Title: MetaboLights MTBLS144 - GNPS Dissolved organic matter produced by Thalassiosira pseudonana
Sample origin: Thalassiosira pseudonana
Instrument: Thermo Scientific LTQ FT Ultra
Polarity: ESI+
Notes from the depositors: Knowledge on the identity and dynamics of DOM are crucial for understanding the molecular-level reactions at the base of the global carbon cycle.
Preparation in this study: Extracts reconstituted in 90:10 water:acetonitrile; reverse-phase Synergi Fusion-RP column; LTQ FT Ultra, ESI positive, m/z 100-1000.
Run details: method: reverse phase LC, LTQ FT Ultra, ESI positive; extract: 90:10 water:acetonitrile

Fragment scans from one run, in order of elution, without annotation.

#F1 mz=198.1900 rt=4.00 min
HIGH (over 50%): 156.015,156.937
MID (10 to 50%): 97.117,157.974,161.061
LOW (up to 10%): 69.068,79.114,93.075,95.089,107.131,125.003,137.177,138.095,141.109,142.062,151.148,152.071,153.146,154.107,155.002,163.028,170.005

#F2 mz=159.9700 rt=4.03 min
HIGH (over 50%): 96.975,97.957,117.977
MID (10 to 50%): 115.018
LOW (up to 10%): 90.940,113.078,114.088,116.075,117.071,131.824,141.990

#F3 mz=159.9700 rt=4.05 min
HIGH (over 50%): 96.929,98.035,117.943
MID (10 to 50%): 114.951,119.136
LOW (up to 10%): 90.978,114.023,116.053,116.975,126.099,131.030,132.011,141.912,152.030

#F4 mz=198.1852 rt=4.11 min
HIGH (over 50%): 155.978,156.894
MID (10 to 50%): 83.112,95.126,97.129,141.159,154.134
LOW (up to 10%): 86.083,93.066,100.068,111.118,121.163,125.067,137.115,138.001,139.075,142.149,151.102,152.040,155.170,160.955,164.825

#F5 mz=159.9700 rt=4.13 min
HIGH (over 50%): 96.975,97.967
MID (10 to 50%): 115.045,116.083,117.944
LOW (up to 10%): 91.054,113.070,114.070,117.029,119.076,132.143,142.055

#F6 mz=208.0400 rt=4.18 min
HIGH (over 50%): 161.013
MID (10 to 50%): 162.091,165.947,166.794
LOW (up to 10%): 123.014,133.178,151.197,162.967,164.071,165.053,168.059,175.955,179.047,179.985

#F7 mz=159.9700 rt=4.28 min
HIGH (over 50%): 96.992,97.997,117.976
MID (10 to 50%): 114.967,116.006
LOW (up to 10%): 72.045,91.050,98.866,114.009,117.023,119.048

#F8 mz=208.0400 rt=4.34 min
HIGH (over 50%): 160.963
MID (10 to 50%): 162.958,165.974,167.015
LOW (up to 10%): 131.147,133.117,147.109,148.165,151.112,151.939,162.045,165.001,168.069,172.081,175.206,178.955

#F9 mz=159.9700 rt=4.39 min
HIGH (over 50%): 96.981,97.934
MID (10 to 50%): 114.038,115.047,117.930
LOW (up to 10%): 100.089,116.056,118.966,125.884,132.088,142.060

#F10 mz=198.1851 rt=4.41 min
HIGH (over 50%): 155.966,156.948
MID (10 to 50%): 97.135,155.096,161.096
LOW (up to 10%): 81.042,107.142,111.072,114.108,121.123,123.133,133.075,137.068,137.990,139.119,141.123,151.118,152.008,153.962,158.013,169.034,170.197

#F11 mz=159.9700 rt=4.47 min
HIGH (over 50%): 96.991,97.978,117.926
MID (10 to 50%): 115.944
LOW (up to 10%): 114.022,114.859,117.081,118.853,123.021,125.123,126.124,132.134,142.070

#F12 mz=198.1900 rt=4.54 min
HIGH (over 50%): 156.845
MID (10 to 50%): 97.135,151.088,155.037,155.963
LOW (up to 10%): 83.037,107.125,109.129,110.976,121.138,135.041,137.131,138.117,139.059,141.122,152.057,153.064,154.076,161.086,162.142,163.012,170.147

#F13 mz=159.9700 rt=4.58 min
HIGH (over 50%): 96.953,97.968
MID (10 to 50%): 114.060,115.024,117.849
LOW (up to 10%): 116.006,117.035,132.042,141.875

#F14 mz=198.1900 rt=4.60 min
HIGH (over 50%): 155.944,156.925
MID (10 to 50%): 83.067,107.120,121.147,141.001,155.050
LOW (up to 10%): 95.129,111.114,125.144,135.098,136.989,138.086,139.074,151.115,151.989,153.129,153.943,157.833,161.132,167.926,170.086

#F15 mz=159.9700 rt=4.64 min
HIGH (over 50%): 96.979,97.951
MID (10 to 50%): 115.015,116.126,117.955,119.043
LOW (up to 10%): 113.061,114.070,117.073,142.020

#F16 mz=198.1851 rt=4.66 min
HIGH (over 50%): 155.900,156.932
MID (10 to 50%): 81.079,83.092,97.063,121.070,140.979,151.095,151.947,155.089
LOW (up to 10%): 72.086,79.101,98.127,100.108,107.129,111.127,135.094,137.112,138.169,160.945,168.041,170.056

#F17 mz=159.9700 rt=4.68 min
HIGH (over 50%): 96.960,97.989,117.905
MID (10 to 50%): 114.132,114.935,115.980,116.981,119.089
LOW (up to 10%): 113.065,126.953,130.123,132.075,142.010

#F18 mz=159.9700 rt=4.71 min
HIGH (over 50%): 96.914,97.985
MID (10 to 50%): 115.027,117.956
LOW (up to 10%): 114.050,115.965,117.065,119.004,131.066,141.955

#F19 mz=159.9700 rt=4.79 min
HIGH (over 50%): 96.973,97.947,117.907
MID (10 to 50%): 114.997
LOW (up to 10%): 113.125,114.063,116.068,117.034,119.060,128.066,131.055,132.005,141.947

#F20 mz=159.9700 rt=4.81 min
HIGH (over 50%): 96.978,97.988
MID (10 to 50%): 114.001,115.076,116.047,117.935,119.046
LOW (up to 10%): 98.898,113.150,117.044,130.084,141.991

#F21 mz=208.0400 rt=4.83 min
HIGH (over 50%): 161.003
MID (10 to 50%): 161.961,166.182,166.923
LOW (up to 10%): 122.130,133.169,143.185,146.996,148.993,150.163,162.949,165.076,178.098,178.959

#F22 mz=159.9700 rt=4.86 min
HIGH (over 50%): 96.901,97.995
MID (10 to 50%): 115.093,117.919
LOW (up to 10%): 71.996,99.078,114.021,115.998,117.065,119.079,126.142,128.126,131.953,142.026

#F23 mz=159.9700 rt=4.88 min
HIGH (over 50%): 97.004,98.009,117.912
MID (10 to 50%): 113.942,115.052,115.966
LOW (up to 10%): 113.025,117.120,119.044,125.033,127.024,141.970

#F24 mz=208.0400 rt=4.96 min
HIGH (over 50%): 160.944
MID (10 to 50%): 166.169,166.942
LOW (up to 10%): 89.109,123.018,131.069,133.014,147.163,149.133,160.197,162.083,162.995,165.109,167.900,177.083,177.951,178.961,181.191

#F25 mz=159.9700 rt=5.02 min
HIGH (over 50%): 97.003,97.960,117.943
MID (10 to 50%): 114.049,115.020,116.090,119.071
LOW (up to 10%): 112.995,117.044,125.036,131.023,132.123,142.022,151.898

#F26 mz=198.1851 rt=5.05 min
HIGH (over 50%): 156.058,156.968
MID (10 to 50%): 97.066,107.029,111.088,121.135,141.164,155.027
LOW (up to 10%): 114.050,125.166,133.147,135.114,140.041,147.093,151.040,152.017,153.018,158.061,160.975,166.929,168.950,169.913

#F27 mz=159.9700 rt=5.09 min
HIGH (over 50%): 96.984,98.029,117.940
MID (10 to 50%): 115.120,116.079
LOW (up to 10%): 114.012,117.006,119.125,126.063,127.031,128.064,142.064

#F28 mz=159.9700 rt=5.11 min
HIGH (over 50%): 97.005,97.963,117.925
MID (10 to 50%): 114.974,116.084
LOW (up to 10%): 90.954,113.147,114.106,117.033,118.990,124.986,132.164,134.156,142.069

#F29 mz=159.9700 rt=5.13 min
HIGH (over 50%): 96.967,98.032,117.922
MID (10 to 50%): 114.022,114.927,119.116
LOW (up to 10%): 91.107,101.060,115.983,117.097,125.111,141.976

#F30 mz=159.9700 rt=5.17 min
HIGH (over 50%): 96.976,97.989,117.964
MID (10 to 50%): 114.073,115.082,116.061
LOW (up to 10%): 72.026,91.019,99.056,112.921,116.972,119.092,126.977,128.104,132.158,141.977

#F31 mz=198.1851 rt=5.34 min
HIGH (over 50%): 155.946,156.931
MID (10 to 50%): 97.071,155.062
LOW (up to 10%): 79.058,81.109,85.030,96.087,98.068,100.067,125.119,137.159,139.069,141.050,151.983,152.938,154.053,157.876,161.042,161.967,168.182,170.183

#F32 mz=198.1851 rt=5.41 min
HIGH (over 50%): 156.046,156.944
MID (10 to 50%): 97.054,151.153,152.002,154.988,160.881
LOW (up to 10%): 81.035,95.997,100.039,107.023,114.138,125.161,137.097,138.038,138.975,142.088,153.173,154.026,157.839,169.093,170.008

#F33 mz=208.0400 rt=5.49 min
HIGH (over 50%): 160.996
MID (10 to 50%): 162.043,166.900
LOW (up to 10%): 89.068,130.992,144.988,147.190,150.989,163.114,165.100,165.901,167.988,175.132,178.876

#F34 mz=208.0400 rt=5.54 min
HIGH (over 50%): 160.943
MID (10 to 50%): 165.797,166.808
LOW (up to 10%): 89.052,133.125,149.146,162.005,163.092,164.926,167.956,175.084,175.913,178.171,179.125

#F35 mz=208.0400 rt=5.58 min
HIGH (over 50%): 160.957
MID (10 to 50%): 165.799,166.859
LOW (up to 10%): 89.041,133.015,151.042,162.036,163.061,167.856,174.945,179.003,180.976

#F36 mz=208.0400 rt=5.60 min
HIGH (over 50%): 160.993
MID (10 to 50%): 165.897,166.904
LOW (up to 10%): 149.097,151.081,161.943,162.861,165.074,167.834,177.888,179.032

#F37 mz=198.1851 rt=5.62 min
HIGH (over 50%): 198.188
MID (10 to 50%): 155.994,156.948
LOW (up to 10%): 69.069,79.096,83.110,85.095,93.099,97.077,107.056,114.072,121.135,132.872,138.053,139.176,141.146,152.055,153.061,154.063,155.035,161.053,169.091

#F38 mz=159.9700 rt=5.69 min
HIGH (over 50%): 96.996,97.956,118.011
MID (10 to 50%): 115.093
LOW (up to 10%): 114.110,116.002,116.981,118.864,126.097,129.849,132.163

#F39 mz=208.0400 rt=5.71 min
HIGH (over 50%): 160.974
MID (10 to 50%): 161.982,166.017,166.795
LOW (up to 10%): 73.100,147.066,151.081,163.042,164.118,165.003,168.001,179.028

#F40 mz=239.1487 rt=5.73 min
HIGH (over 50%): 89.078,133.039
MID (10 to 50%): 151.150,177.041,194.996,197.917
LOW (up to 10%): 196.916

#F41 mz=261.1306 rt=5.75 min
HIGH (over 50%): 218.961,219.822
LOW (up to 10%): 177.153,184.076,192.006,214.971,215.938,216.909,220.982,239.833

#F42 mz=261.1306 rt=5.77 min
HIGH (over 50%): 218.930,219.875
MID (10 to 50%): 217.967,220.813
LOW (up to 10%): 179.163,197.108,199.075,200.219,201.085,202.221,206.166,208.140,210.979,214.013,215.018,216.098,216.980,237.221

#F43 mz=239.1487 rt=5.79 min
HIGH (over 50%): 89.085,133.072
MID (10 to 50%): 177.097,195.072,197.908
LOW (up to 10%): 151.012,196.956,199.007,209.027

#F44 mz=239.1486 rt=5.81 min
HIGH (over 50%): 89.039,133.080
MID (10 to 50%): 177.069,195.053,197.963
LOW (up to 10%): 151.045,196.062,196.919,198.900

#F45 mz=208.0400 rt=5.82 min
HIGH (over 50%): 160.963
MID (10 to 50%): 166.977
LOW (up to 10%): 117.109,132.912,144.911,147.123,148.049,149.081,151.042,162.155,162.961,165.040,168.031,179.093

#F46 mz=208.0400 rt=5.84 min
HIGH (over 50%): 160.957
MID (10 to 50%): 166.998
LOW (up to 10%): 133.152,147.042,151.050,152.130,161.958,162.901,165.140,178.970,180.097

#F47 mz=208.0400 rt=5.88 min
HIGH (over 50%): 161.018
MID (10 to 50%): 162.066,163.104,165.950,166.802
LOW (up to 10%): 133.092,147.117,148.861,150.968,152.110,164.093,177.139,178.933,179.948,181.067

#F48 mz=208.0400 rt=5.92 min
HIGH (over 50%): 161.003
MID (10 to 50%): 161.945,166.100,166.892
LOW (up to 10%): 151.126,151.873,163.094,164.073,165.076,167.916,172.912,175.170,177.929,178.989

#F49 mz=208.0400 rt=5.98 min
HIGH (over 50%): 160.978
MID (10 to 50%): 162.998,166.026,166.894
LOW (up to 10%): 146.008,146.944,148.998,151.164,152.060,156.975,162.055,164.903,176.881,178.027,178.855

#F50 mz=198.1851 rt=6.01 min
HIGH (over 50%): 155.935,156.880
MID (10 to 50%): 95.018,107.106,152.141,160.964
LOW (up to 10%): 83.047,93.074,100.126,111.105,121.111,126.161,134.969,137.121,138.099,139.157,140.994,151.088,154.068,155.129,158.109,167.964

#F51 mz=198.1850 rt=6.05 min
HIGH (over 50%): 155.947,156.925
MID (10 to 50%): 83.068,97.106,155.039,161.138
LOW (up to 10%): 69.079,79.079,81.049,95.130,100.117,107.136,109.002,121.115,128.165,137.105,138.179,139.057,141.015,147.060,152.029,168.094

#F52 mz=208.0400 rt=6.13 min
HIGH (over 50%): 160.987
MID (10 to 50%): 166.985
LOW (up to 10%): 107.085,127.092,133.079,151.042,161.879,163.024,164.803,172.008,173.014,175.962,177.953,178.877,179.902

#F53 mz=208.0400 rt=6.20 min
HIGH (over 50%): 160.938
MID (10 to 50%): 166.019,166.909
LOW (up to 10%): 89.122,131.141,145.172,147.105,149.089,151.170,162.038,163.033,163.971,165.114,168.154,177.010,179.085,188.121

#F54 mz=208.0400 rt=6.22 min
HIGH (over 50%): 160.977
MID (10 to 50%): 161.846,165.959,166.906
LOW (up to 10%): 88.966,121.078,133.086,151.167,163.067,165.048,167.997,178.923

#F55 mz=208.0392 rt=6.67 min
HIGH (over 50%): 160.985
MID (10 to 50%): 165.991,166.941
LOW (up to 10%): 131.026,148.170,149.071,151.073,157.154,161.938,162.965,163.968,165.098,175.145,177.169,179.044,179.914

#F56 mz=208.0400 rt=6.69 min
HIGH (over 50%): 160.943
MID (10 to 50%): 166.081,166.873
LOW (up to 10%): 132.968,163.020,163.885,165.117,168.138,175.058,178.061,178.851,180.007

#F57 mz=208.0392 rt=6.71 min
HIGH (over 50%): 161.030
MID (10 to 50%): 162.064,165.979,166.867
LOW (up to 10%): 88.966,138.102,147.013,151.077,163.056,163.848,167.805,177.977,178.991

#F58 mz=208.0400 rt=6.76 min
HIGH (over 50%): 160.988
MID (10 to 50%): 165.962,167.083
LOW (up to 10%): 133.094,136.972,143.821,147.985,148.910,150.919,162.075,163.075,165.183,167.996,171.007,178.141,178.983

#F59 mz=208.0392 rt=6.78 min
HIGH (over 50%): 161.027
MID (10 to 50%): 165.941,166.844
LOW (up to 10%): 89.090,131.027,133.123,145.032,150.951,162.024,162.956,165.036,167.972,175.048,178.160,178.932,180.892

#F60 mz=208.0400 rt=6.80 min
HIGH (over 50%): 160.977
MID (10 to 50%): 162.012,166.132,166.978
LOW (up to 10%): 88.949,121.015,131.032,147.178,148.958,151.140,153.127,163.152,165.121,167.916,174.833,177.798,178.951,180.180

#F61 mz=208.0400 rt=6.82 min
HIGH (over 50%): 160.934
MID (10 to 50%): 166.011,166.836
LOW (up to 10%): 145.161,145.995,148.991,151.054,161.866,163.001,164.060,165.046,168.097,178.968,197.197

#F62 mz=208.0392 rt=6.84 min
HIGH (over 50%): 160.997
MID (10 to 50%): 162.095,166.030,166.925
LOW (up to 10%): 131.019,133.124,151.072,162.956,164.945,168.130,174.975,178.137,178.995

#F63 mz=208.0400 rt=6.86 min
HIGH (over 50%): 160.984
MID (10 to 50%): 161.924,165.961,166.828
LOW (up to 10%): 131.149,133.122,139.174,145.049,151.176,163.071,164.991,168.032,175.082,176.944,177.931,178.836,181.082,186.046
